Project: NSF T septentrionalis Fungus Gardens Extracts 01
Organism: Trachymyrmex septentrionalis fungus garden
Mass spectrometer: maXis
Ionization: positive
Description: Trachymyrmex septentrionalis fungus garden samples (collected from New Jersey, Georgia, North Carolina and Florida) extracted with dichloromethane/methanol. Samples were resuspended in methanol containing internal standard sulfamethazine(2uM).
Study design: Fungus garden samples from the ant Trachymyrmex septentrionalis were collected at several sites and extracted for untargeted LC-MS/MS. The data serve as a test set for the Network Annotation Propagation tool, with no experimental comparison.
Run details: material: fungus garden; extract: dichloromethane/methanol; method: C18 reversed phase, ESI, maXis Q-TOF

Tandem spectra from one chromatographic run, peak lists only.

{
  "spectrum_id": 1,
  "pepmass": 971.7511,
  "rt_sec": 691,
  "mz": [386.2674, 601.5547, 619.4263, 780.5480, 787.5915, 795.5154, 839.6043, 840.5945, 841.6127, 842.6266, 856.5977, 856.7459, 913.2113, 941.6887, 954.7942, 967.7029, 968.7289, 969.5532, 969.6014, 969.7301, 970.1426, 971.7588],
  "height": [187, 181, 173, 254, 171, 173, 547, 245, 387, 549, 258, 299, 173, 198, 193, 468, 345, 206, 302, 1000, 164, 813]
}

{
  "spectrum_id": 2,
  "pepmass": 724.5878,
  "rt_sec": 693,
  "mz": [183.1239, 185.1299, 219.1742, 241.1643, 241.1918, 325.2590, 339.2933, 377.3194, 378.3221, 393.3091, 411.3330, 433.3007, 495.2603, 551.5078, 579.3608, 583.4681, 608.4389, 685.4263, 705.4827, 721.5457, 721.6149, 722.6435],
  "height": [91, 136, 87, 98, 150, 86, 110, 1000, 296, 123, 149, 173, 93, 259, 99, 87, 98, 195, 94, 100, 192, 120]
}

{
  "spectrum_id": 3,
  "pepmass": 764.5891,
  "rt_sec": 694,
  "mz": [198.9731, 349.2035, 390.3795, 435.3139, 466.3586, 576.3849, 606.4709, 627.4862, 650.4614, 694.5922, 695.5133, 695.5902, 696.6035, 706.6299, 707.6348, 760.5851, 761.5422, 761.5829, 762.5077, 762.5872, 762.9922, 763.0704],
  "height": [379, 161, 112, 101, 107, 124, 116, 115, 118, 191, 135, 168, 150, 912, 1000, 158, 119, 172, 124, 426, 111, 112]
}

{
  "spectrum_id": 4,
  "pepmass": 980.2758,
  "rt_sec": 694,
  "mz": [222.0801, 223.0261, 239.0952, 240.0979, 281.0510, 299.0629, 300.0591, 301.0612, 341.0243, 355.0698, 356.0706, 357.0677, 359.0328, 361.0350, 369.1315, 374.0876, 417.0332, 429.0850, 430.0936, 468.3397, 503.1068, 948.5413],
  "height": [185, 189, 644, 270, 354, 617, 233, 225, 216, 1000, 281, 258, 719, 239, 372, 218, 225, 821, 241, 214, 603, 189]
}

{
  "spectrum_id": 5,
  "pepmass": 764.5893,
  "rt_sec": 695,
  "mz": [175.1133, 198.9745, 215.1402, 300.0679, 327.2848, 351.2446, 359.0287, 433.3055, 460.3921, 495.3430, 575.5088, 664.3100, 693.4404, 694.5917, 706.6325, 707.6343, 708.6392, 747.5339, 760.6020, 761.5796, 762.6008, 764.5809],
  "height": [86, 385, 69, 71, 57, 89, 57, 145, 65, 54, 159, 55, 61, 120, 1000, 392, 195, 58, 74, 105, 397, 109]
}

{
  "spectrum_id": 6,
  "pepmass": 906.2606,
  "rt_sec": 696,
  "mz": [221.0843, 225.0424, 239.0945, 281.0533, 299.0622, 341.0166, 355.0700, 356.0686, 359.0281, 360.0286, 373.0772, 415.0396, 429.0897, 430.0896, 431.0872, 538.2501, 625.2647, 626.2693, 885.5527, 886.5551, 903.5634, 904.5635],
  "height": [120, 170, 346, 184, 475, 234, 1000, 337, 518, 171, 138, 200, 785, 323, 142, 115, 530, 221, 211, 179, 326, 293]
}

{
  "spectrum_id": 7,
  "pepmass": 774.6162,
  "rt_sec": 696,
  "mz": [196.0069, 278.2260, 356.0645, 357.0619, 429.0969, 570.1650, 621.4055, 648.4531, 693.9968, 694.5434, 706.6295, 707.6375, 708.6574, 708.7180, 710.6779, 718.5838, 728.6196, 771.4840, 771.5863, 772.5786, 772.6188, 774.6067],
  "height": [48, 41, 49, 52, 41, 41, 42, 60, 73, 40, 1000, 278, 82, 54, 45, 44, 50, 40, 105, 53, 47, 71]
}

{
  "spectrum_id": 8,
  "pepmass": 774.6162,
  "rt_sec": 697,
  "mz": [195.1015, 213.0435, 257.1213, 299.0621, 305.0988, 355.0576, 355.0933, 359.0364, 361.2311, 362.2383, 365.2241, 371.1000, 450.3974, 706.6313, 707.6499, 708.6414, 715.5491, 739.4341, 742.4644, 771.6370, 772.8154, 774.6052],
  "height": [52, 44, 54, 41, 62, 66, 51, 83, 39, 42, 42, 41, 45, 1000, 314, 111, 44, 55, 42, 40, 41, 57]
}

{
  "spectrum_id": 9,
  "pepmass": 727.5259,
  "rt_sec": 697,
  "mz": [247.2495, 317.2076, 334.2012, 377.3173, 433.3090, 434.3064, 436.3913, 452.3205, 495.3499, 552.4969, 589.5245, 594.6240, 611.4628, 627.4880, 640.4235, 685.4282, 709.5234, 710.4929, 723.5760, 724.5735, 725.4570, 727.5273],
  "height": [86, 227, 74, 96, 1000, 150, 76, 85, 144, 127, 76, 76, 80, 71, 74, 134, 147, 87, 92, 90, 83, 776]
}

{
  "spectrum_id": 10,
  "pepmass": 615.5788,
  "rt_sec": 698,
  "mz": [177.1317, 288.9836, 299.0676, 376.1063, 413.4204, 417.3813, 480.4467, 482.4445, 547.4736, 549.4777, 555.4391, 586.4074, 589.3849, 594.9178, 598.4557, 613.3475, 613.4925, 615.5733],
  "height": [74, 55, 68, 66, 58, 97, 51, 82, 45, 84, 39, 35, 74, 66, 39, 74, 77, 1000]
}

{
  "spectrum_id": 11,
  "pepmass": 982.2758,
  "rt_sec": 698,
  "mz": [221.0818, 239.0967, 281.0527, 283.0609, 285.0102, 299.0603, 309.2900, 341.0217, 355.0664, 357.0786, 358.0708, 359.0289, 415.0347, 416.0382, 429.0889, 430.0958, 475.0107, 503.1064, 505.1021, 520.1363, 811.5916, 979.7047],
  "height": [195, 215, 222, 238, 230, 1000, 167, 368, 634, 295, 195, 282, 368, 282, 333, 272, 241, 259, 183, 160, 166, 246]
}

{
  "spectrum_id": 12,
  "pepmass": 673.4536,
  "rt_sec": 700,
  "mz": [217.0946, 250.1617, 266.2474, 279.1264, 283.2553, 397.1634, 505.4315, 572.5199, 573.4872, 575.4827, 585.3894, 612.9701, 615.4991, 616.4779, 617.4638, 655.5945, 669.9489, 670.4598, 670.5447, 670.5980, 670.6426, 671.5339],
  "height": [165, 194, 204, 109, 169, 118, 132, 115, 161, 122, 134, 109, 1000, 181, 115, 151, 140, 163, 140, 262, 109, 456]
}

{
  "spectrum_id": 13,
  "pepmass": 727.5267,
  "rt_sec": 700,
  "mz": [186.1355, 195.0049, 205.1925, 244.1298, 261.1234, 317.2112, 319.2196, 327.2881, 377.3148, 378.3235, 379.3384, 428.9942, 433.3091, 434.3105, 471.3374, 495.8417, 499.4015, 544.4775, 552.5061, 588.5363, 685.4423, 727.5211],
  "height": [81, 95, 83, 93, 72, 97, 116, 67, 266, 108, 111, 66, 1000, 230, 71, 89, 69, 68, 83, 68, 102, 771]
}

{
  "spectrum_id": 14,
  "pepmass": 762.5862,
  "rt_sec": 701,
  "mz": [349.2284, 367.1968, 433.3074, 434.3185, 492.3259, 494.3474, 552.3533, 573.4962, 573.6887, 606.4666, 607.4646, 607.7554, 650.4565, 706.6334, 707.6340, 708.6303, 758.5879, 758.8449, 759.5588, 759.6345, 760.5544, 762.5955],
  "height": [335, 160, 186, 463, 180, 287, 157, 199, 152, 269, 196, 138, 443, 620, 256, 189, 200, 315, 418, 165, 331, 1000]
}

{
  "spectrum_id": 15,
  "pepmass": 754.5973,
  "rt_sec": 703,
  "mz": [197.1332, 221.0886, 223.1456, 225.1362, 233.1708, 251.3046, 317.2078, 357.1435, 363.2950, 377.3192, 378.3204, 380.3422, 393.3145, 408.3121, 415.2190, 470.3337, 531.4384, 574.4974, 603.3935, 613.4813, 744.5075, 752.5166],
  "height": [97, 94, 93, 144, 141, 93, 121, 113, 119, 1000, 94, 94, 118, 112, 93, 98, 93, 126, 97, 126, 171, 95]
}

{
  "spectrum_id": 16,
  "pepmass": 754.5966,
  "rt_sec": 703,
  "mz": [171.1097, 184.0733, 195.0013, 203.1781, 268.1929, 269.1901, 281.0586, 321.2675, 369.2501, 371.2554, 377.3203, 378.3236, 408.3108, 537.0694, 573.4796, 574.4874, 595.4725, 602.4635, 654.8826, 697.5200, 751.6071, 752.4820],
  "height": [62, 151, 118, 66, 88, 112, 74, 67, 62, 81, 1000, 291, 158, 71, 69, 116, 71, 70, 62, 105, 104, 63]
}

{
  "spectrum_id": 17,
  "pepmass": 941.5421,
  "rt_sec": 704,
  "mz": [286.0796, 309.2851, 421.1808, 498.2553, 525.2566, 537.2404, 555.2328, 590.2469, 602.5245, 628.2684, 630.2662, 639.2660, 663.2390, 673.2767, 697.3099, 699.2844, 700.2739, 701.3069, 768.4849, 815.5427, 924.5382, 939.7139],
  "height": [136, 106, 137, 127, 134, 100, 100, 149, 108, 109, 103, 150, 167, 161, 149, 1000, 378, 113, 106, 389, 193, 137]
}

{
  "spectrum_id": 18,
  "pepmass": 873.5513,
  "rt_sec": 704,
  "mz": [250.0291, 284.1093, 312.2428, 335.1306, 381.1476, 491.4414, 534.2888, 576.2615, 591.2841, 593.2659, 600.5060, 613.5105, 745.4771, 813.5182, 814.5275, 839.5829, 839.7191, 857.6601, 869.6345, 871.5932, 871.8943, 873.5552],
  "height": [30, 32, 31, 28, 26, 53, 36, 26, 31, 80, 32, 37, 35, 46, 35, 33, 32, 27, 27, 56, 33, 1000]
}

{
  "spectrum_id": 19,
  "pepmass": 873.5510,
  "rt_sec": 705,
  "mz": [215.1835, 219.1760, 295.0783, 309.2773, 310.2751, 311.3032, 368.3515, 409.1828, 499.1432, 507.2936, 537.0029, 593.2696, 599.4960, 611.2744, 615.4884, 702.4808, 703.4630, 760.6080, 855.1463, 870.6384, 871.6249, 873.5493],
  "height": [19, 25, 21, 32, 24, 34, 25, 20, 26, 22, 19, 55, 23, 28, 28, 21, 23, 19, 20, 23, 24, 1000]
}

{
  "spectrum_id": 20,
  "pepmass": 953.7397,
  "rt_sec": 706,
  "mz": [217.1031, 283.0869, 503.2298, 536.2786, 549.2465, 565.2728, 600.4952, 623.2533, 639.2900, 652.3003, 655.4797, 702.5542, 821.6348, 828.6129, 896.5484, 898.6481, 950.5671, 950.6103, 950.7172, 951.5672, 951.7212, 953.7374],
  "height": [38, 31, 32, 38, 31, 70, 40, 40, 46, 41, 134, 35, 30, 38, 55, 34, 33, 34, 33, 36, 434, 1000]
}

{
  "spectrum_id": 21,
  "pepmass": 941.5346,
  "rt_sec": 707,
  "mz": [210.1529, 231.2091, 257.1316, 379.2145, 477.2596, 673.2642, 676.5910, 699.2693, 752.5193, 815.5485, 816.5516, 817.5300, 837.5204, 897.5410, 897.6230, 898.5629, 910.6945, 938.6953, 938.7333, 939.7020, 939.7739, 941.5301],
  "height": [141, 163, 151, 167, 186, 221, 157, 156, 144, 1000, 652, 229, 151, 336, 151, 167, 188, 156, 140, 185, 188, 292]
}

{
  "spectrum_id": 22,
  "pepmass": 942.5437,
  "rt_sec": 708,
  "mz": [219.1282, 237.0764, 477.2609, 478.2857, 479.1820, 494.2658, 670.4662, 699.2778, 772.5416, 813.5747, 815.5396, 816.5571, 816.6110, 837.5278, 838.5319, 880.4874, 882.5338, 898.5477, 899.5596, 905.5554, 939.5667, 940.7150],
  "height": [124, 104, 193, 120, 115, 114, 108, 110, 107, 117, 1000, 572, 111, 341, 243, 124, 310, 107, 138, 120, 115, 176]
}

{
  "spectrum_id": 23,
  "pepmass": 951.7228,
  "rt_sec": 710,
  "mz": [253.2501, 257.2223, 279.2327, 353.2655, 563.2235, 565.2748, 565.3110, 599.4979, 613.2723, 615.4940, 616.4929, 617.4902, 652.2853, 661.4117, 684.3015, 879.7283, 931.5574, 947.7344, 948.6877, 949.5992, 949.7074, 951.7232],
  "height": [47, 45, 124, 37, 41, 54, 76, 45, 55, 54, 72, 56, 46, 36, 52, 39, 47, 44, 37, 108, 143, 1000]
}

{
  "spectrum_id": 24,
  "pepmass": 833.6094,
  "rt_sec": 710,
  "mz": [174.1288, 285.1045, 286.0939, 303.0980, 313.2081, 355.0961, 371.1331, 404.2112, 501.3555, 550.3677, 617.5218, 662.4621, 767.4824, 767.6005, 768.4829, 775.4339, 775.6070, 807.9874, 829.6242, 831.6030, 831.6928, 833.6121],
  "height": [112, 171, 264, 111, 133, 98, 86, 110, 84, 109, 87, 84, 362, 90, 235, 151, 121, 110, 99, 420, 94, 1000]
}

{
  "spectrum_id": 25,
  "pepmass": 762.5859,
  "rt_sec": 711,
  "mz": [198.9756, 240.1549, 241.1106, 306.1289, 322.2198, 381.2237, 391.2859, 415.2470, 510.3652, 524.4926, 538.3347, 539.3470, 574.4931, 600.4926, 604.4683, 605.4712, 650.4660, 651.4672, 702.6176, 706.6242, 759.5702, 762.5832],
  "height": [240, 70, 94, 114, 84, 72, 66, 90, 74, 66, 132, 83, 92, 112, 101, 68, 279, 90, 66, 105, 125, 1000]
}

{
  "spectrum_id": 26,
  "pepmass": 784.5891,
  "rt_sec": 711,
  "mz": [184.0745, 217.1908, 226.0949, 277.2117, 319.2149, 437.2159, 440.2687, 455.1568, 506.2440, 521.5144, 574.1285, 589.4330, 597.4868, 611.4540, 612.4752, 613.4746, 615.4742, 641.9030, 643.4970, 715.5344, 780.5662, 781.6667],
  "height": [1000, 114, 144, 105, 120, 159, 100, 100, 142, 151, 110, 124, 132, 237, 109, 186, 106, 103, 117, 112, 134, 120]
}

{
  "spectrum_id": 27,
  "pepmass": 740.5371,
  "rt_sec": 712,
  "mz": [188.1552, 195.0010, 229.1991, 380.2474, 431.2961, 433.2390, 512.3328, 549.4930, 550.4835, 551.4990, 552.5027, 571.4927, 572.4789, 577.5154, 589.4891, 659.4624, 677.5906, 679.6033, 683.5510, 714.2855, 736.5615, 738.5780],
  "height": [93, 1000, 98, 123, 229, 96, 150, 481, 96, 973, 229, 149, 101, 101, 253, 116, 123, 102, 141, 110, 122, 105]
}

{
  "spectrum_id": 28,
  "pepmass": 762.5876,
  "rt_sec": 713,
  "mz": [184.0731, 198.9704, 225.0237, 229.1394, 270.0695, 287.2079, 376.2510, 384.2887, 418.2667, 426.2100, 475.3330, 573.4901, 587.4002, 650.4628, 651.4769, 730.5837, 730.6166, 759.5598, 759.6085, 760.5494, 760.6113, 762.5876],
  "height": [225, 124, 134, 124, 111, 122, 114, 118, 151, 111, 152, 128, 148, 164, 191, 131, 137, 162, 121, 201, 266, 1000]
}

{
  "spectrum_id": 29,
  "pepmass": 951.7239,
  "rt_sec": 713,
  "mz": [333.1320, 507.2686, 517.2620, 518.2729, 544.3718, 552.3765, 561.2874, 619.2875, 621.2975, 653.2875, 653.4803, 656.4882, 677.2745, 708.3082, 738.5359, 767.4812, 855.7112, 864.5268, 883.5711, 949.5871, 949.6983, 951.7222],
  "height": [105, 92, 142, 113, 96, 90, 91, 109, 117, 94, 99, 113, 113, 111, 100, 112, 105, 121, 103, 207, 315, 1000]
}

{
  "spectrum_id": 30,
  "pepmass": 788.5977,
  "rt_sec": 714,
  "mz": [184.0701, 195.0050, 197.0164, 217.1966, 245.1361, 314.2062, 418.2567, 459.3326, 615.4906, 634.3829, 689.3796, 718.5794, 720.6077, 721.6164, 722.6336, 729.5331, 733.5613, 785.5056, 785.6022, 786.0039, 786.5784, 788.5999],
  "height": [138, 158, 86, 61, 86, 67, 169, 89, 81, 63, 99, 63, 1000, 506, 162, 76, 80, 92, 123, 96, 71, 84]
}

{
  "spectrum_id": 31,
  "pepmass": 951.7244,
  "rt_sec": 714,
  "mz": [239.0912, 277.2170, 331.2047, 363.0887, 422.2185, 486.2952, 493.2998, 520.4186, 523.1987, 545.2492, 561.4047, 707.3165, 720.6393, 722.3824, 767.4834, 798.0311, 923.5154, 947.5190, 949.1800, 949.5947, 949.7011, 951.7254],
  "height": [192, 265, 158, 236, 170, 147, 156, 124, 173, 135, 152, 457, 147, 139, 124, 145, 128, 141, 131, 185, 390, 1000]
}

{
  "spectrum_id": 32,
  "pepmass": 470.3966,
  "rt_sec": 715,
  "mz": [204.1044, 205.1065, 212.1688, 343.2243, 354.2541, 369.7931, 376.1915, 376.2710, 414.8223, 467.8553, 468.4496, 470.4012],
  "height": [160, 53, 57, 102, 42, 75, 22, 25, 29, 38, 56, 1000]
}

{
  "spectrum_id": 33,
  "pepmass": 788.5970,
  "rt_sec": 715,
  "mz": [184.0767, 185.0803, 195.0059, 206.1206, 207.0955, 252.1086, 308.2120, 395.3668, 418.2538, 478.1176, 689.4758, 692.5054, 720.6093, 721.6094, 722.6042, 729.5428, 730.5055, 732.5984, 743.4274, 784.5622, 785.4578, 786.6813],
  "height": [203, 85, 87, 76, 79, 76, 73, 85, 202, 81, 108, 73, 1000, 688, 236, 84, 93, 71, 82, 116, 96, 76]
}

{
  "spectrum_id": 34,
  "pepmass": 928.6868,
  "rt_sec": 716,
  "mz": [211.0359, 297.0815, 318.2601, 323.1219, 341.2038, 355.0681, 362.1516, 385.1478, 552.2582, 649.2310, 658.2616, 682.2731, 683.2829, 684.2761, 742.8981, 907.5318, 924.7883, 925.5281, 925.7047, 926.5621, 926.6670, 928.6841],
  "height": [60, 51, 54, 57, 52, 91, 54, 56, 56, 53, 72, 105, 293, 107, 54, 50, 52, 56, 83, 62, 214, 1000]
}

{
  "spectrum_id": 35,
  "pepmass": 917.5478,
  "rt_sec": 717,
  "mz": [212.0430, 503.2395, 551.2712, 575.2603, 593.2771, 594.2831, 595.2856, 626.2498, 830.5193, 831.5766, 855.7452, 873.5874, 875.5806, 877.5810, 884.5602, 899.5299, 900.5401, 901.5497, 902.5528, 914.6684, 915.6034, 917.5433],
  "height": [45, 107, 116, 53, 299, 205, 51, 45, 64, 45, 53, 43, 53, 44, 46, 50, 64, 119, 114, 52, 49, 1000]
}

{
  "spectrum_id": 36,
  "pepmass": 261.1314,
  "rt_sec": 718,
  "mz": [218.1396, 243.1195, 245.1474, 261.1311],
  "height": [111, 103, 104, 1000]
}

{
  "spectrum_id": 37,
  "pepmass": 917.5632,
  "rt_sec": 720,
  "mz": [195.0007, 503.2401, 533.2549, 533.2927, 535.2498, 551.2661, 553.2428, 565.2650, 575.2658, 593.2748, 594.2778, 607.2417, 625.2599, 638.2505, 639.2578, 640.2563, 677.3113, 830.5828, 899.5295, 900.5392, 901.5381, 913.6270],
  "height": [161, 189, 326, 156, 141, 237, 161, 140, 208, 1000, 454, 131, 135, 127, 406, 312, 254, 242, 151, 192, 244, 209]
}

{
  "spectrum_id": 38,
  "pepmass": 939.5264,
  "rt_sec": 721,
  "mz": [491.2361, 513.2226, 529.2212, 535.2410, 536.2480, 557.2077, 573.2230, 617.2374, 661.2288, 745.1819, 767.4829, 768.4979, 813.5267, 814.5303, 815.5283, 815.5674, 816.5337, 835.5128, 836.5076, 895.5256, 936.6832, 939.5214],
  "height": [167, 141, 123, 443, 237, 125, 140, 301, 341, 100, 223, 143, 1000, 488, 110, 219, 170, 309, 187, 104, 108, 325]
}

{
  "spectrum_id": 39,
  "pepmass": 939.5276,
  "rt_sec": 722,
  "mz": [237.0791, 514.2339, 529.2208, 535.2321, 557.2172, 585.2106, 618.2598, 643.2107, 661.2279, 662.2180, 767.4832, 768.4918, 769.4860, 813.5318, 814.5331, 815.5440, 835.5121, 836.5165, 935.5861, 937.6179, 937.7393, 939.5162],
  "height": [161, 226, 191, 302, 243, 297, 160, 176, 268, 163, 216, 194, 175, 1000, 551, 364, 451, 179, 204, 169, 206, 551]
}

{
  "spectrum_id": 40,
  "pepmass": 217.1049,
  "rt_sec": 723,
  "mz": [199.1066, 201.1122, 217.1057],
  "height": [122, 87, 1000]
}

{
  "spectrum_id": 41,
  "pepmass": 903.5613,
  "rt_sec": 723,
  "mz": [519.2385, 520.2424, 521.2451, 547.2686, 575.2695, 591.2537, 593.2691, 595.2750, 606.2841, 607.2872, 625.2532, 635.2918, 746.4959, 767.4799, 768.4828, 839.5200, 848.6561, 883.5238, 886.5662, 887.5450, 901.5488, 903.5681],
  "height": [170, 311, 132, 78, 130, 283, 101, 99, 943, 280, 102, 145, 78, 169, 106, 82, 200, 177, 261, 98, 487, 1000]
}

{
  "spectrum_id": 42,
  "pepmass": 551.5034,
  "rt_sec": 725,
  "mz": [176.1178, 195.1075, 254.1281, 291.9012, 314.9688, 343.1654, 398.2663, 403.2097, 463.5489, 465.3639, 489.3841, 508.0337, 520.4919, 527.8936, 531.3643, 532.9838, 548.5312, 549.4840, 549.5262, 551.5069],
  "height": [125, 120, 182, 117, 40, 86, 104, 90, 35, 65, 73, 88, 162, 53, 46, 81, 85, 150, 65, 1000]
}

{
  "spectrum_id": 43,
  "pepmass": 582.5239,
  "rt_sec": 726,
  "mz": [226.2212, 247.1261, 253.1959, 291.2357, 347.2935, 348.2960, 359.2963, 361.3151, 371.2868, 373.3086, 413.3425, 415.3569, 416.3585, 427.3603, 428.3557, 441.3734, 442.3732, 483.4252, 536.2602, 553.2566, 580.3813, 580.5850],
  "height": [68, 83, 62, 75, 1000, 166, 79, 71, 115, 121, 89, 345, 155, 145, 71, 97, 63, 424, 58, 72, 61, 66]
}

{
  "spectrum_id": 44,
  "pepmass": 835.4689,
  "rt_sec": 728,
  "mz": [198.9740, 226.9532, 239.2391, 264.2357, 294.9362, 314.2792, 337.2667, 362.9241, 430.9104, 482.1767, 525.2483, 551.5186, 573.4844, 575.5013, 576.5042, 577.5079, 765.4703, 766.4706, 767.4810, 768.4819, 769.4835, 835.4719],
  "height": [76, 259, 85, 33, 40, 48, 32, 88, 37, 24, 40, 34, 45, 741, 234, 170, 111, 94, 1000, 449, 179, 26]
}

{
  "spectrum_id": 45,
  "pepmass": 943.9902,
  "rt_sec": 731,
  "mz": [229.0390, 241.0382, 363.9090, 381.2328, 504.5845, 551.4947, 563.5107, 610.9727, 639.2213, 680.6603, 681.6651, 682.6580, 694.7955, 724.3817, 725.8859, 792.6229, 796.4657, 845.3704, 895.3210, 900.3137, 913.4239, 943.9949],
  "height": [86, 87, 88, 78, 95, 88, 77, 110, 78, 200, 160, 148, 80, 111, 80, 102, 86, 84, 151, 78, 118, 1000]
}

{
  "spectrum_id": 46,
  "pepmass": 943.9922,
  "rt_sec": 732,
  "mz": [184.0750, 220.9284, 278.9099, 304.2081, 368.9050, 455.9852, 524.8831, 570.6739, 573.4907, 591.0616, 618.7198, 644.9758, 659.5744, 681.6721, 685.2205, 717.5627, 763.7144, 768.9301, 801.2704, 876.4639, 939.6561, 943.9865],
  "height": [81, 54, 112, 56, 58, 80, 55, 76, 102, 66, 62, 88, 91, 74, 70, 63, 61, 63, 54, 52, 61, 1000]
}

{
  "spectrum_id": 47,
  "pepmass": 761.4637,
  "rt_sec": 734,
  "mz": [184.0765, 299.2582, 300.2650, 327.2836, 348.3927, 390.9943, 435.1846, 436.1932, 453.1995, 454.1962, 463.2050, 466.7636, 480.2585, 481.2258, 513.5762, 533.1980, 575.5007, 576.5201, 589.3356, 611.0490, 705.4411, 761.4640],
  "height": [724, 394, 361, 596, 165, 158, 268, 158, 186, 307, 227, 162, 206, 208, 177, 199, 261, 240, 237, 167, 319, 1000]
}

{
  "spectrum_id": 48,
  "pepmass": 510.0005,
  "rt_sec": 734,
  "mz": [206.9314, 207.2082, 219.9015, 232.9277, 284.9614, 286.0580, 289.9133, 300.3116, 340.1992, 351.3828, 357.8788, 386.4749, 388.2139, 395.4860, 404.4916, 424.4642, 442.4765, 451.4990, 453.9500, 461.7743, 472.7722, 503.1013],
  "height": [350, 406, 343, 590, 329, 399, 360, 435, 357, 325, 360, 689, 526, 544, 668, 1000, 495, 827, 809, 332, 367, 343]
}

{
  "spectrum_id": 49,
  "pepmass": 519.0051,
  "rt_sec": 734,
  "mz": [294.8400, 312.7568, 316.8648, 321.9807, 332.8491, 346.9609, 359.0050, 375.1873, 386.4759, 395.4810, 398.8276, 404.4867, 424.4731, 424.9732, 426.8253, 432.4821, 433.4773, 438.7823, 442.4808, 451.4943, 460.4858, 507.5055],
  "height": [300, 329, 316, 371, 293, 293, 319, 306, 1000, 629, 280, 345, 964, 446, 313, 410, 824, 440, 772, 678, 300, 554]
}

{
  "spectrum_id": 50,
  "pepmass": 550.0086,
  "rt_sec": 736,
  "mz": [248.9932, 250.9364, 309.9485, 327.0006, 377.4516, 378.8070, 416.4842, 424.4722, 424.7553, 431.4963, 431.7769, 433.3448, 441.4931, 450.4785, 451.1515, 454.9771, 458.7449, 473.9710, 505.7930, 505.9141, 537.0006, 541.8867],
  "height": [437, 1000, 505, 621, 658, 558, 516, 716, 516, 874, 437, 437, 979, 547, 469, 421, 684, 484, 421, 432, 421, 437]
}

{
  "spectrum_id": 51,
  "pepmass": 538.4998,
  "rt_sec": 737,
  "mz": [204.8848, 226.9716, 232.9316, 258.8779, 310.8913, 321.0211, 323.0043, 330.9893, 376.3324, 389.9281, 395.4818, 416.0334, 440.1574, 442.4933, 451.2895, 471.9960, 472.7812, 481.8864, 484.7350, 501.7511, 507.9877, 536.2588],
  "height": [413, 413, 527, 353, 451, 647, 511, 457, 457, 402, 1000, 489, 533, 500, 446, 397, 402, 370, 397, 582, 446, 647]
}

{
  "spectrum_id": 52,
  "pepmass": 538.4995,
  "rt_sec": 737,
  "mz": [209.1187, 214.9268, 222.9727, 259.1549, 288.8610, 294.9967, 309.1831, 330.9584, 342.9358, 348.0574, 381.0806, 390.0981, 424.4734, 425.2709, 433.4854, 436.3977, 442.4908, 460.4973, 473.7338, 478.7226, 480.9883, 483.9049],
  "height": [449, 524, 432, 524, 406, 465, 411, 503, 427, 735, 562, 546, 616, 567, 1000, 487, 459, 503, 432, 443, 648, 465]
}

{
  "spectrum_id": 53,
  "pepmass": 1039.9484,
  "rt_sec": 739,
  "mz": [218.9119, 230.8853, 248.9015, 299.8783, 450.7978, 524.7892, 530.2449, 698.5504, 789.9889, 849.7984, 897.9864, 902.0127, 915.9507, 922.0095, 977.9651, 978.9542, 993.9014, 995.9395, 996.9414, 1021.9514, 1022.9408, 1039.9579],
  "height": [150, 222, 136, 146, 136, 178, 189, 172, 189, 170, 138, 140, 144, 191, 458, 237, 155, 610, 328, 805, 316, 1000]
}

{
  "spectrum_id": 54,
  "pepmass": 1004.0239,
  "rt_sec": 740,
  "mz": [214.9157, 244.9138, 251.9773, 252.9464, 271.9081, 286.8929, 289.9219, 345.9362, 436.8499, 475.1264, 492.7023, 496.8416, 565.6741, 742.3041, 790.5443, 867.4288, 891.5670, 920.2241, 923.0161, 943.9902, 944.9856, 945.1288],
  "height": [60, 63, 59, 66, 67, 59, 57, 58, 68, 62, 67, 63, 80, 90, 60, 69, 61, 139, 58, 1000, 317, 59]
}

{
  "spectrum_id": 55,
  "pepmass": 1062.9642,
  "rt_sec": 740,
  "mz": [230.8855, 277.9504, 296.9207, 474.8503, 518.1121, 526.2441, 775.9880, 845.4511, 922.0107, 925.5773, 977.9835, 978.9711, 995.9271, 995.9648, 996.0145, 1005.9625, 1021.9465, 1022.9471, 1025.3798, 1037.5455, 1039.9469, 1060.3954],
  "height": [259, 165, 152, 160, 175, 152, 139, 244, 242, 167, 136, 169, 295, 435, 224, 139, 877, 303, 146, 173, 1000, 201]
}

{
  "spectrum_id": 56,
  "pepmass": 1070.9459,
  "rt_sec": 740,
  "mz": [205.0463, 230.8958, 266.9088, 282.8839, 290.9241, 312.9623, 552.2079, 772.0654, 791.0059, 803.9387, 931.0006, 1009.8939, 1011.9254, 1012.8972, 1029.9150, 1030.8979, 1031.9004, 1032.0465, 1047.3590, 1047.9213, 1048.9208, 1049.9967],
  "height": [108, 237, 137, 112, 112, 108, 151, 125, 119, 154, 140, 106, 556, 239, 1000, 185, 287, 106, 123, 314, 151, 107]
}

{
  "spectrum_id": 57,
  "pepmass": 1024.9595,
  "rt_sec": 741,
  "mz": [280.9051, 443.2227, 646.5977, 753.1263, 817.2780, 851.1992, 921.8391, 922.0151, 943.9939, 983.9523, 985.9583, 995.9360, 1001.9377, 1002.9531, 1003.9482, 1004.9444, 1005.9616, 1006.9807, 1011.9381, 1012.9367, 1013.8932, 1024.9586],
  "height": [101, 95, 96, 135, 157, 99, 92, 157, 93, 302, 155, 115, 1000, 169, 312, 175, 397, 96, 363, 96, 99, 231]
}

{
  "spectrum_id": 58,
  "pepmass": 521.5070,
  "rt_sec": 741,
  "mz": [175.9879, 282.0509, 293.9643, 328.7350, 330.8345, 331.9768, 335.7986, 339.9792, 350.7431, 361.2990, 362.3669, 395.4802, 404.9686, 413.9078, 415.4848, 424.4724, 433.4723, 433.9433, 442.4852, 442.7952, 480.4813, 499.0166],
  "height": [188, 159, 166, 208, 162, 196, 189, 301, 208, 169, 171, 330, 167, 206, 195, 1000, 171, 212, 672, 195, 218, 205]
}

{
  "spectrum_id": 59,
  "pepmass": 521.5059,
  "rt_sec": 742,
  "mz": [248.9009, 311.9597, 323.8763, 339.9311, 352.3169, 353.4164, 387.7647, 404.4908, 413.7502, 416.2420, 424.4761, 426.5127, 434.7383, 442.4796, 451.4951, 452.0086, 453.9629, 480.4785, 480.9891, 498.5028, 501.1404, 507.4861],
  "height": [277, 171, 161, 145, 163, 153, 139, 240, 184, 144, 1000, 145, 135, 218, 190, 150, 292, 202, 171, 132, 152, 245]
}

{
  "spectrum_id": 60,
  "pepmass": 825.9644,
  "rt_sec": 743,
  "mz": [118.1253, 292.8351, 294.9133, 302.9161, 451.1920, 474.7051, 509.7764, 518.7427, 538.3854, 570.7449, 576.6643, 648.6436, 686.6620, 693.9440, 696.6216, 704.5359, 713.5751, 715.1813, 761.0346, 822.0215, 823.0266, 825.9691],
  "height": [175, 53, 34, 50, 58, 69, 66, 34, 73, 30, 54, 38, 29, 82, 40, 43, 68, 45, 56, 420, 72, 1000]
}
